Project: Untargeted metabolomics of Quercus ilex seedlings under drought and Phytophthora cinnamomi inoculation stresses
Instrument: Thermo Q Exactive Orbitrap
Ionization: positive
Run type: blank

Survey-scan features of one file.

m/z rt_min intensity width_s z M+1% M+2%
143.0020 1.79 2.6e5 67 - - -
197.9007 1.79 2.0e5 67 - - -
195.9301 1.79 2.0e5 113 - - -
86.9925 1.82 3.3e5 71 - - -
118.9424 1.82 8.9e5 85 - - -
125.0023 1.82 5.0e5 36 - - -
105.9346 1.82 2.7e5 70 - - -
161.9446 1.82 2.4e5 24 - - -
257.9218 1.82 2.3e5 52 - - -
174.9846 1.82 2.0e5 30 - - -
123.9452 1.83 2.7e5 56 - - -
117.9455 1.83 2.3e5 48 - - -
116.9660 1.83 3.3e5 29 - - -
106.9917 1.84 4.1e5 34 - - -
181.9505 1.84 1.2e6 23 - - -
120.9806 1.84 1.2e6 49 - - -
136.9529 1.84 6.1e5 53 - - -
152.9971 1.85 4.1e5 29 - - -
132.9979 1.85 1.9e5 51 - - -
243.9062 1.86 9.4e5 52 - - -
134.9866 1.86 4.6e5 31 - - -
125.0231 1.86 4.2e5 127 - - -
119.0337 1.86 2.1e5 72 - - -
107.9502 1.87 1.4e6 26 - - -
213.9222 1.87 1.1e6 30 - - -
158.9764 1.87 5.2e5 28 - - -
133.9498 1.87 4.3e5 23 - - -
130.9662 1.87 4.3e5 22 - - -
89.9396 1.87 2.1e5 36 - - -
275.8780 1.87 2.0e5 55 - - -
203.9381 1.87 1.9e5 24 - - -
125.9608 1.88 1.5e6 25 - - -
130.9816 1.88 1.1e6 32 - - -
176.9712 1.88 7.1e5 31 - - -
233.9218 1.88 6.3e5 35 - - -
113.0231 1.88 6.1e5 131 - - -
295.8776 1.88 5.2e5 80 - - -
97.0074 1.88 4.3e5 31 - - -
153.9975 1.88 2.3e5 17 - - -
105.0031 1.88 9.1e5 66 - - -
